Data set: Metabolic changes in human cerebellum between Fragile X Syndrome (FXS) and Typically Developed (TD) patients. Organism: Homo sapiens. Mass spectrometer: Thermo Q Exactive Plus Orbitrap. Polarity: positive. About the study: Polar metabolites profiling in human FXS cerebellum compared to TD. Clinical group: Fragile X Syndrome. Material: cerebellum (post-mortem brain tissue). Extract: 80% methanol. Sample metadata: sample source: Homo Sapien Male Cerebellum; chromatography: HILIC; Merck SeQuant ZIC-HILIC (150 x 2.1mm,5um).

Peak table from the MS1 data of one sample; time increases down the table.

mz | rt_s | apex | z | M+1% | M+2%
137.946 | 467 | 3.6e4 | - | - | -
83.050 | 467 | 2.3e4 | - | - | -
134.118 | 467 | 2.2e4 | - | - | -
200.863 | 467 | 2.2e4 | - | - | -
161.092 | 467 | 2.1e4 | - | - | -
115.095 | 467 | 2.0e4 | - | - | -
272.222 | 467 | 2.0e4 | - | - | -
424.363 | 467 | 1.9e4 | - | - | -
228.269 | 467 | 1.6e4 | - | - | -
263.074 | 468 | 8.0e4 | - | - | -
181.014 | 468 | 4.5e4 | - | - | -
355.171 | 468 | 4.2e4 | - | - | -
445.164 | 468 | 3.1e4 | - | - | -
78.956 | 468 | 2.7e4 | - | - | -
214.180 | 468 | 2.7e4 | - | - | -
166.086 | 468 | 2.6e4 | - | - | -
576.465 | 468 | 2.1e4 | - | - | -
272.258 | 468 | 1.8e4 | - | - | -
333.169 | 470 | 1.6e5 | - | - | -
157.984 | 470 | 3.4e4 | - | - | -
84.045 | 470 | 3.1e4 | - | - | -
247.129 | 470 | 3.0e4 | - | - | -
192.138 | 470 | 2.8e4 | - | - | -
353.207 | 470 | 2.5e4 | - | - | -
216.008 | 471 | 9.8e4 | - | - | -
238.994 | 471 | 8.1e4 | - | - | -
116.962 | 471 | 8.0e4 | - | - | -
365.105 | 471 | 7.7e4 | - | - | -
200.201 | 471 | 3.1e4 | - | - | -
141.983 | 473 | 8.9e4 | - | - | -
91.095 | 473 | 3.3e4 | - | - | -
110.072 | 474 | 1.4e5 | - | - | -
160.984 | 487 | 1.4e5 | - | - | -
348.070 | 490 | 1.5e5 | - | - | -
209.033 | 490 | 5.4e4 | - | - | -
207.014 | 492 | 1.1e5 | - | - | -
340.153 | 492 | 9.0e4 | - | - | -
190.986 | 492 | 9.0e4 | - | - | -
107.061 | 492 | 4.3e4 | - | - | -
304.175 | 492 | 3.5e4 | - | - | -
244.984 | 492 | 3.4e4 | - | - | -
131.118 | 493 | 1.4e5 | - | - | -
160.108 | 493 | 6.6e4 | - | - | -
349.065 | 493 | 6.3e4 | - | - | -
560.470 | 493 | 6.3e4 | - | - | -
334.118 | 493 | 6.2e4 | - | - | -
371.047 | 493 | 6.1e4 | - | - | -
182.165 | 493 | 5.0e4 | - | - | -
103.087 | 493 | 2.7e4 | - | - | -
144.066 | 494 | 1.1e5 | - | - | -
131.047 | 494 | 1.0e5 | - | - | -
249.144 | 494 | 5.4e4 | - | - | -
284.331 | 494 | 3.7e4 | - | - | -
114.105 | 494 | 3.6e4 | - | - | -
234.185 | 494 | 3.0e4 | - | - | -
255.018 | 494 | 2.6e4 | - | - | -
152.032 | 496 | 1.2e5 | - | - | -
102.055 | 496 | 1.1e5 | - | - | -
246.018 | 496 | 1.0e5 | - | - | -
263.081 | 496 | 8.6e4 | - | - | -
316.055 | 496 | 8.2e4 | - | - | -
110.027 | 496 | 8.2e4 | - | - | -
200.033 | 496 | 7.2e4 | - | - | -
206.139 | 496 | 4.8e4 | - | - | -
143.049 | 496 | 4.4e4 | - | - | -
142.134 | 496 | 3.8e4 | - | - | -
420.015 | 496 | 3.8e4 | - | - | -
353.207 | 496 | 3.4e4 | - | - | -
180.159 | 496 | 2.7e4 | - | - | -
85.029 | 496 | 2.6e4 | - | - | -
260.958 | 496 | 2.6e4 | - | - | -
214.180 | 496 | 2.5e4 | - | - | -
332.122 | 496 | 2.4e4 | - | - | -
107.049 | 496 | 2.3e4 | - | - | -
251.036 | 497 | 8.6e4 | - | - | -
445.164 | 497 | 5.8e4 | - | - | -
190.119 | 497 | 5.0e4 | - | - | -
108.012 | 497 | 4.3e4 | - | - | -
347.982 | 497 | 3.6e4 | - | - | -
758.220 | 497 | 3.3e4 | - | - | -
250.058 | 497 | 2.8e4 | - | - | -
208.133 | 497 | 2.7e4 | - | - | -
358.164 | 499 | 1.1e5 | - | - | -
272.172 | 499 | 1.0e5 | - | - | -
328.010 | 499 | 9.4e4 | - | - | -
130.043 | 499 | 7.3e4 | - | - | -
349.992 | 499 | 6.2e4 | - | - | -
244.165 | 499 | 6.1e4 | - | - | -
163.978 | 499 | 6.1e4 | - | - | -
532.439 | 499 | 4.6e4 | - | - | -
117.139 | 499 | 4.1e4 | - | - | -
484.106 | 499 | 3.6e4 | - | - | -
255.155 | 499 | 3.2e4 | - | - | -
200.165 | 499 | 2.8e4 | - | - | -
127.021 | 499 | 2.8e4 | - | - | -
270.148 | 499 | 2.3e4 | - | - | -
167.048 | 500 | 7.6e4 | - | - | -
265.990 | 500 | 6.0e4 | - | - | -
222.968 | 500 | 5.4e4 | - | - | -
74.094 | 500 | 4.8e4 | - | - | -
398.033 | 500 | 4.5e4 | - | - | -
262.961 | 500 | 3.8e4 | - | - | -
221.934 | 500 | 3.0e4 | - | - | -
124.076 | 500 | 2.4e4 | - | - | -
263.995 | 502 | 1.2e5 | - | - | -
185.960 | 502 | 1.2e5 | - | - | -
330.006 | 502 | 4.4e4 | - | - | -
368.425 | 502 | 4.3e4 | - | - | -
461.138 | 502 | 3.0e4 | - | - | -
351.988 | 502 | 2.8e4 | - | - | -
171.100 | 502 | 2.5e4 | - | - | -
316.982 | 502 | 2.4e4 | - | - | -
74.095 | 503 | 5.3e4 | - | - | -
242.989 | 503 | 4.6e4 | - | - | -
124.087 | 503 | 4.0e4 | - | - | -
116.035 | 503 | 3.7e4 | - | - | -
267.173 | 503 | 3.6e4 | - | - | -
156.007 | 503 | 3.1e4 | - | - | -
199.133 | 503 | 2.3e4 | - | - | -
120.102 | 503 | 2.0e4 | - | - | -
166.065 | 503 | 2.0e4 | - | - | -
98.097 | 505 | 7.9e4 | - | - | -
576.193 | 505 | 7.3e4 | - | - | -
186.017 | 505 | 5.8e4 | - | - | -
134.081 | 505 | 4.8e4 | - | - | -
220.082 | 505 | 3.8e4 | - | - | -
155.997 | 505 | 3.2e4 | - | - | -
140.107 | 505 | 2.9e4 | - | - | -
561.474 | 505 | 2.3e4 | - | - | -
136.112 | 505 | 2.1e4 | - | - | -
188.013 | 505 | 2.1e4 | - | - | -
261.144 | 506 | 1.6e5 | - | - | -
155.043 | 506 | 8.3e4 | - | - | -
230.007 | 506 | 5.7e4 | - | - | -
139.050 | 506 | 5.2e4 | - | - | -
358.233 | 506 | 3.4e4 | - | - | -
212.110 | 506 | 3.0e4 | - | - | -
488.358 | 506 | 2.7e4 | - | - | -
156.150 | 506 | 2.6e4 | - | - | -
212.212 | 506 | 2.5e4 | - | - | -
188.092 | 506 | 2.1e4 | - | - | -
201.160 | 508 | 3.0e4 | - | - | -
242.175 | 508 | 3.0e4 | - | - | -
228.973 | 508 | 2.5e4 | - | - | -
126.128 | 508 | 1.9e4 | - | - | -
177.025 | 509 | 5.9e4 | - | - | -
222.962 | 509 | 5.3e4 | - | - | -
201.976 | 509 | 3.6e4 | - | - | -
360.150 | 509 | 3.1e4 | - | - | -
160.116 | 509 | 2.6e4 | - | - | -
226.994 | 509 | 2.2e4 | - | - | -
184.889 | 509 | 1.9e4 | - | - | -
144.928 | 511 | 9.5e4 | - | - | -
214.971 | 511 | 7.3e4 | - | - | -
256.916 | 511 | 5.5e4 | - | - | -
248.931 | 511 | 4.4e4 | - | - | -
105.045 | 511 | 3.9e4 | - | - | -
224.958 | 511 | 2.9e4 | - | - | -
251.070 | 511 | 2.2e4 | - | - | -
183.149 | 511 | 1.9e4 | - | - | -
128.954 | 512 | 1.2e5 | - | - | -
137.946 | 512 | 2.9e4 | - | - | -
144.066 | 512 | 2.1e4 | - | - | -
141.051 | 512 | 1.9e4 | - | - | -
100.040 | 512 | 1.8e4 | - | - | -
172.060 | 513 | 1.4e5 | - | - | -
212.053 | 513 | 9.5e4 | - | - | -
178.123 | 513 | 5.7e4 | - | - | -
186.197 | 513 | 2.7e4 | - | - | -
78.956 | 513 | 2.7e4 | - | - | -
300.906 | 513 | 2.6e4 | - | - | -
666.131 | 513 | 2.6e4 | - | - | -
154.923 | 513 | 2.5e4 | - | - | -
309.041 | 513 | 2.2e4 | - | - | -
238.936 | 513 | 1.9e4 | - | - | -
162.907 | 515 | 5.0e4 | - | - | -
250.927 | 515 | 4.3e4 | - | - | -
160.901 | 515 | 3.8e4 | - | - | -
154.913 | 515 | 2.5e4 | - | - | -
97.040 | 515 | 2.2e4 | - | - | -
182.190 | 515 | 2.0e4 | - | - | -
125.082 | 515 | 2.0e4 | - | - | -
110.060 | 516 | 2.8e4 | - | - | -
229.236 | 516 | 2.5e4 | - | - | -
285.200 | 516 | 2.4e4 | - | - | -
80.050 | 518 | 1.3e5 | - | - | -
150.014 | 518 | 9.9e4 | - | - | -
168.044 | 518 | 3.0e4 | - | - | -
117.066 | 518 | 2.3e4 | - | - | -
188.107 | 518 | 2.1e4 | - | - | -
128.071 | 519 | 1.4e5 | - | - | -
202.071 | 519 | 1.2e5 | - | - | -
210.197 | 519 | 5.1e4 | - | - | -
79.042 | 519 | 4.8e4 | - | - | -
202.996 | 519 | 3.6e4 | - | - | -
224.978 | 519 | 3.6e4 | - | - | -
209.154 | 519 | 3.0e4 | - | - | -
213.123 | 519 | 2.8e4 | - | - | -
157.170 | 519 | 2.6e4 | - | - | -
104.074 | 521 | 7.7e4 | - | - | -
